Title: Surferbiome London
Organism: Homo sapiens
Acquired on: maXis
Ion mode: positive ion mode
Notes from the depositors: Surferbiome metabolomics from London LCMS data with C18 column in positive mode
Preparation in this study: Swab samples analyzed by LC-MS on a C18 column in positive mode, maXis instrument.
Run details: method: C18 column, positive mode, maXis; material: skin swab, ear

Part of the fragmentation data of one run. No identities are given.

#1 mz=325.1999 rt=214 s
strong (>30%): 127.0741 140.1472 163.1080 225.1107 291.1975 307.1637 307.1991 309.2047 323.1482 323.1866 325.1996
medium (5-30%): 95.0846 96.0896 97.0651 99.0508 125.0837 135.0857 137.0632 144.1119 155.0702 163.0774 164.0663 180.0856 181.0793 205.0960 262.1842 278.0769 289.1792

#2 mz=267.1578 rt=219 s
strong (>30%): 119.0012 122.0960 123.0754 127.1083 133.0983 149.0597 160.0831 175.1081 233.1928 267.1553
medium (5-30%): 87.0399 109.0649 119.0815 136.0917 149.0972 159.0887 163.1129 167.1077 173.0989 186.1105 187.0772 205.1643 209.1123 211.1062 219.1411 223.1287 233.1200 249.1913

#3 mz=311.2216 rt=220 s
strong (>30%): 99.0419 123.1130 125.0945 129.0882 135.0849 139.0771 149.0610 151.0766 169.0871 175.1134 175.1448 181.1222 189.1129 190.1266 193.1287 206.1243 207.1414 227.1764 233.1413 254.9701 275.2057 282.0757 283.0313 291.1927 292.2293 293.2113 309.1736 311.2180

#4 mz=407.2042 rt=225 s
strong (>30%): 251.1243 407.2037
medium (5-30%): 109.0981 137.0582 143.1471 155.1148 161.0681 161.0948 162.1041 163.0748 165.0910 171.0988 190.1238 217.1418 219.1118 219.1455 233.0762 237.1527 242.1161 245.1371 252.1286 289.6813 321.1837 371.1845 372.6988 405.0469 405.1895 405.2224

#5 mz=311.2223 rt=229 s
strong (>30%): 109.0981 123.1146 127.1099 137.0944 155.1060 179.1052 189.1315 193.1582 207.1402 209.1171 211.1678 257.1928 275.1985 291.1967 291.2191 293.2068 295.1906 309.2218 311.2242
medium (5-30%): 101.0548 125.0259 125.0587 126.1000 167.0717 197.1203 233.1898 274.1956 292.1607

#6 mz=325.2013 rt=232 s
strong (>30%): 109.0981 240.1606 307.1874 309.2004 323.1803 325.1965
medium (5-30%): 111.0763 123.0812 131.0992 135.0455 135.0779 141.0854 143.1042 153.1257 159.1055 165.0914 173.0597 180.9990 181.0819 191.1408 199.0911 246.1567 249.1755 266.2067 292.1766 307.2276 308.2198 308.2406

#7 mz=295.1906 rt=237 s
strong (>30%): 95.0461 97.0978 98.9102 109.0671 119.0837 121.0987 125.0949 135.1150 140.1120 143.0830 165.0891 167.1104 178.1304 191.1119 193.1232 209.1163 210.1217 217.0980 221.1262 227.0776 234.1502 246.1695 259.1676 267.1224 276.1711 277.1559 279.1355 295.1929

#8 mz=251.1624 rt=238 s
strong (>30%): 251.1623
medium (5-30%): 93.0701 99.0783 109.0276 114.9147 125.0972 133.1007 137.0908 149.0576 151.1154 165.0916 167.0667 173.0860 174.0445 178.9990 180.0670 183.1046 191.0349 208.1305 217.1185 223.0962 227.1255 232.0712 233.1748 234.1684 235.1616 237.0854 249.0283

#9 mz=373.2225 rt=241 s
strong (>30%): 111.0754 143.1071 149.0591 157.0894 169.1182 177.0889 182.1590 185.1168 191.1064 261.1080 339.2092 371.1566 373.2244
medium (5-30%): 99.0444 113.1000 119.0772 159.1164 166.1610 175.0988 201.1131 260.1991 294.1237 313.1410 314.1866 331.0735 344.7241 357.2439 371.2470

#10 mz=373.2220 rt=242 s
strong (>30%): 121.0987 127.1106 133.1030 143.1067 145.0968 147.0838 149.0582 157.0619 158.0400 167.1078 171.0599 173.1095 175.0766 179.0734 184.1129 185.1167 188.0710 201.1335 209.1170 219.0971 229.0498 235.1366 245.2035 285.0951 299.1838 340.1956 345.1227 373.2176

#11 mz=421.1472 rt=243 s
strong (>30%): 421.1483
medium (5-30%): 269.1772 419.2430
weak (<5%): 99.0406 144.9603 153.0568 157.0806 167.0688 173.0552 180.9937 181.0150 194.0939 205.0873 212.0991 223.1333 229.1444 235.1020 243.1192 247.0859 253.1828 261.0895 281.1559 293.2173 312.2162 319.1041 384.2418 401.1564 405.2363

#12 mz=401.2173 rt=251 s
strong (>30%): 227.1265 401.2184
medium (5-30%): 109.0616 111.0832 125.0953 129.0904 139.0758 155.0034 155.1049 163.0839 165.1324 167.0724 171.0978 176.0976 199.1837 213.1115 221.1940 237.1374 291.1922 293.2075 295.1874 343.1571 367.2153 383.2467 384.2057 385.1919 385.2199 399.2992

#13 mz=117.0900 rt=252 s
strong (>30%): 90.9439 117.0897

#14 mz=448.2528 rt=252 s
strong (>30%): 227.1268 413.2157
medium (5-30%): 123.0781 151.0724 153.0900 169.0822 171.1012 177.0915 183.0979 190.1249 205.1232 221.8505 228.1307 241.1095 243.1215 245.1387 261.1095 309.1652 334.2088 393.2575 394.2679 411.2212 411.2726 414.2195 415.2170 431.2286 446.2557 448.2490

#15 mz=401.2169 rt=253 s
strong (>30%): 97.0977 171.0976 189.1124 213.1115 383.2421 401.2188
medium (5-30%): 137.0602 139.0713 139.1057 143.1091 149.0888 155.0749 157.0829 166.0683 171.0673 175.0394 209.1551 211.0927 227.1262 235.1301 245.1470 308.2175 347.2208 365.2272 371.1724 386.2271 390.1436 399.3133

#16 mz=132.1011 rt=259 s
strong (>30%): 86.0966 132.1014
medium (5-30%): 87.0992 111.0397 113.9610 115.0361 115.0723

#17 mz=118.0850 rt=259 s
strong (>30%): 118.0857
medium (5-30%): 100.0701

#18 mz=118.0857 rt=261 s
strong (>30%): 118.0847
medium (5-30%): 89.9458 91.0530

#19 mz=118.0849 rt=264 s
strong (>30%): 118.0844
medium (5-30%): 118.0597 118.1202

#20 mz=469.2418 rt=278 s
strong (>30%): 193.1241 227.1293 233.0774 261.1118 467.2235 467.2658 469.2401
medium (5-30%): 99.0467 123.0763 125.0940 133.0640 139.0730 141.0915 161.0404 189.0127 189.0857 198.1108 199.0745 221.1479 262.1179 273.1468 326.2481 337.2470 399.2272 417.2556 449.2542 452.2873 463.3127

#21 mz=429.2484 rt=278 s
strong (>30%): 93.9543 118.0848 131.0880 149.0572 163.0759 167.0693 169.0887 207.1404 245.1475 271.1530 276.2043 278.3158 375.2485 377.2680 393.2620 395.2808 395.3150 395.3423 396.2827 397.2751 409.2629 410.2673 413.2435 427.2347 427.2434 427.2651 427.2801 429.2507

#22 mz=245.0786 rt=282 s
strong (>30%): 245.0785
medium (5-30%): 93.0700 99.0427 109.1065 111.0838 117.0168 120.0793 149.0916 163.1028 187.1262 199.1081 209.1527 213.9405 215.0205 216.0974 221.0907 227.0895 229.1401 230.1100 243.2341
weak (<5%): 101.9842 117.8871 153.1406 183.1046 205.0819 214.2546 227.1674 229.1160

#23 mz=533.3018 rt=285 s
strong (>30%): 163.1008 171.0974 184.0742 193.1190 204.1379 205.1144 208.1047 211.1670 251.2038 261.1127 322.1750 325.2328 337.1078 345.1892 359.1997 373.2240 387.2353 393.2226 415.2562 419.2437 479.2771 495.3231 496.3396 497.3462 517.3130 530.3167 531.2948 533.3033

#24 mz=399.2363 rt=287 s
strong (>30%): 97.1017 112.0496 127.1106 133.0984 137.1350 139.0786 145.0920 146.1018 150.0640 163.0756 171.1002 182.1214 189.1129 189.1693 194.1253 223.0961 227.1235 231.1182 236.0855 249.1506 253.0847 277.2091 317.1707 345.2470 381.1758 381.1990 397.2562 399.2325

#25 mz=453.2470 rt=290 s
strong (>30%): 453.2448
medium (5-30%): 81.0685 87.1029 95.0654 107.0830 125.0956 131.0855 137.0976 175.0816 175.1658 189.1108 200.0739 209.1179 218.1856 221.1168 227.0712 231.1391 239.1617 270.0996 273.1103 349.2000 387.2555 401.3225 419.2456 433.2492 451.2059 451.2633 451.2976

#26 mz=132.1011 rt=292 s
strong (>30%): 86.0952 132.1011
medium (5-30%): 85.9620 87.0973

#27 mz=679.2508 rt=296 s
strong (>30%): 337.1061 365.1376
medium (5-30%): 99.0447 125.1105 147.1225 151.0739 227.1310 231.1183 233.1020 251.1597 277.2590 335.2160 336.2237 338.1094 353.1870 363.2122 366.1416 375.1323 378.1838 429.2370 455.2267 475.2752 543.6689 644.4092 645.3455 659.3677 677.3511 677.3979

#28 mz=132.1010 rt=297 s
strong (>30%): 86.0953 132.1011
medium (5-30%): 95.0907 113.9600 114.1000 115.0789 126.9740

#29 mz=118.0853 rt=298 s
strong (>30%): 118.0859
medium (5-30%): 91.0522 110.1451

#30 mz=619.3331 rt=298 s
strong (>30%): 294.2407
medium (5-30%): 133.0985 161.0999 171.1029 214.2518 227.1270 272.2582 273.1346 278.2032 295.2455 341.2085 379.2360 385.2208 401.2145 413.2227 415.2289 429.2407 431.2293 445.2509 457.2527 555.3187 567.3176 579.2972 580.2833 599.3401 602.3175 617.3074 619.3345
